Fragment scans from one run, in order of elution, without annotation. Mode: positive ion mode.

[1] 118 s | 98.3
98.2 999
89.4 729
88.8 136

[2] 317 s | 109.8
98.4 999
97.7 122
89.3 911

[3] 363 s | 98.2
98.3 965
89.4 999
88.8 121

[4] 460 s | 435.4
418.5 62
417.4 364
337.3 122
336.3 999
335.5 115
228.1 48
227.2 60
226.2 588
210.1 124
209.2 200

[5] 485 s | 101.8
99.1 103
90.3 999
81.4 663

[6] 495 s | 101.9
99.2 105
90.3 999
81.3 734

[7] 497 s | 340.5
332.0 326
331.3 695
277.8 43
276.9 999
228.1 94
227.1 210
211.1 45
210.1 332
209.1 85

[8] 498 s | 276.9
267.9 90
227.3 999
211.1 40
210.1 588

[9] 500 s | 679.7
662.7 332
661.7 999
453.5 43
452.5 43
436.4 71
435.5 168
336.2 61

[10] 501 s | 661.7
644.7 291
643.6 999
563.6 107
562.5 550
561.6 122
544.6 55
535.6 47
453.5 185
452.5 666
436.5 427
435.4 296
337.3 153
336.3 328
327.4 75
326.5 339
309.4 49
210.1 76
209.2 68

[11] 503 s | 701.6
701.6 999
684.7 109
683.6 116
658.7 19
657.6 21
592.5 6
591.7 17
493.6 7
457.4 12

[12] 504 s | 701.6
701.6 999
684.7 59
683.6 109
658.6 10
657.7 21
591.6 13
573.8 6
457.4 17

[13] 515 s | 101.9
99.2 100
90.3 999
81.4 816

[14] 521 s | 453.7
445.5 91
444.6 999
435.4 45
390.1 279
340.3 92
337.3 74
210.2 60

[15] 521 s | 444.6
436.5 144
435.6 999
395.9 51
395.0 333
390.3 44
381.1 197
340.0 53
337.3 89
336.3 151
331.5 249
226.3 84
210.1 163
209.1 101

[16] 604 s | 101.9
99.1 112
90.3 999
81.3 791

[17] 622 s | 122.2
110.8 120
110.2 122
101.9 999

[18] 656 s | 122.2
110.8 138
110.1 116
101.9 999
80.7 64

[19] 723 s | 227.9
211.1 413
210.2 258
209.1 56
193.1 554
186.8 999
175.0 316

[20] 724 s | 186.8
163.8 234
145.8 999
142.9 462
140.9 40
135.8 48
124.8 526
114.8 520
96.8 228

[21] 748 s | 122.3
110.8 150
110.1 108
101.9 999
80.8 49

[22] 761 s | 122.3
110.8 135
110.2 104
101.9 999

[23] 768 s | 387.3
369.2 296
281.2 999
265.1 250
263.1 559
245.2 153
233.1 163
203.1 61
144.9 85
137.0 78
126.9 321
118.9 160

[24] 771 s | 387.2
369.2 253
281.2 999
265.1 243
263.1 482
245.1 140
233.0 163
144.9 98
136.9 49
127.0 202
118.9 179

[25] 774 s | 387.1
369.3 214
281.1 999
265.2 296
263.1 395
245.2 116
233.1 133
145.0 106
136.9 46
127.0 209
118.9 108

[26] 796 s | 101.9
99.1 122
90.2 999
81.3 812

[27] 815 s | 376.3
358.4 282
302.2 999
293.2 872
292.2 109
275.3 59
210.1 47
209.0 232

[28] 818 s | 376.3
358.4 292
302.2 999
293.2 762
292.3 126
275.3 54
209.0 219

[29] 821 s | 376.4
358.3 286
302.2 999
293.2 859
292.3 125
275.2 64
219.2 41
209.1 215

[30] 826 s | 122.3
110.8 140
110.0 102
104.9 48
101.9 999
80.8 63
78.9 42

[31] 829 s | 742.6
675.5 999
657.5 689
639.6 94
461.5 42
449.4 123

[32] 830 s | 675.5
657.5 999
639.5 309
621.6 101
603.6 45
515.4 45
461.4 69
449.4 114
405.3 51
265.1 60

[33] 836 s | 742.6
675.5 999
657.5 675
639.5 107
449.4 121

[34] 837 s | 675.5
657.5 999
639.6 373
621.5 152
515.5 105
461.4 77
449.3 130
405.3 58
265.2 74

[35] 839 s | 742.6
689.5 42
675.5 999
657.6 660
639.5 95
449.4 113

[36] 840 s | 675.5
657.6 999
639.6 276
621.6 88
603.6 45
515.4 75
461.4 87
449.4 124
405.3 48
265.2 48

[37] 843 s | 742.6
689.5 40
675.5 999
657.5 693
639.5 97
449.4 127

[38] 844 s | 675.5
657.6 999
639.5 309
621.6 107
515.5 64
461.4 63
449.4 94
265.2 51

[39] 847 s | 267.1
249.2 839
137.0 155
130.9 224
118.8 999
112.9 158

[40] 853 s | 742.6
675.5 999
657.5 775
639.6 132
461.4 54
449.4 154

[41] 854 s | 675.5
657.6 999
639.5 338
621.6 91
603.6 51
515.5 72
461.5 92
449.4 116
265.2 47

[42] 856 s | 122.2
110.8 115
110.1 130
104.9 48
101.9 999
80.8 76

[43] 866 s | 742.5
675.5 999
657.5 798
639.6 128
461.4 63
449.3 162

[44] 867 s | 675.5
657.6 999
639.6 297
621.6 101
603.6 41
515.5 76
461.5 82
449.4 108

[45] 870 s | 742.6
675.5 999
657.6 745
639.5 121
461.4 68
449.3 165

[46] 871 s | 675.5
657.6 999
639.6 323
621.6 147
515.4 80
461.3 93
449.4 107
405.3 58

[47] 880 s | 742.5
675.6 999
657.5 782
639.4 130
461.4 62
449.3 157

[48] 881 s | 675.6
657.6 999
639.5 296
621.6 102
515.4 72
461.4 88
449.3 102
405.3 48
265.2 43

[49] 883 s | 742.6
675.5 999
657.5 754
639.6 125
461.3 55
449.4 142

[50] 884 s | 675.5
657.5 999
639.5 341
621.6 106
515.5 85
461.5 89
449.3 98

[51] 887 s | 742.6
675.5 999
657.5 709
639.5 112
461.4 50
449.4 147

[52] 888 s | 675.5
657.5 999
639.5 259
621.6 103
515.4 58
461.5 81
449.4 111
405.3 41
265.2 54

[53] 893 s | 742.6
675.5 999
657.6 746
639.5 125
461.4 45
449.4 154

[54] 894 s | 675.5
657.5 999
639.6 272
621.6 112
515.5 67
461.4 93
449.4 124
265.2 48

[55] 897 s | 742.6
675.5 999
657.5 702
639.5 108
461.4 62
449.3 137

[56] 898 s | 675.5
657.5 999
639.6 248
621.5 113
515.5 81
461.5 69
449.3 90
405.4 49

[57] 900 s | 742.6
675.5 999
657.5 703
639.5 105
461.5 50
449.3 132

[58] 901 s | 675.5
657.5 999
639.6 308
621.5 128
515.5 56
461.4 81
449.4 121
405.4 45
265.1 43

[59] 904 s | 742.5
675.5 999
657.5 761
639.6 136
461.4 53
449.3 140

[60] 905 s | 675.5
657.5 999
639.6 308
621.5 123
515.5 105
461.4 94
449.4 125
405.4 49
265.2 49

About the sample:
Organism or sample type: Celastrus orbiculatus
MS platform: Thermo LTQ
Study: 20200424 Celastrace orbiculatus CBNU
Tags: Dihydroagarofuran
Repository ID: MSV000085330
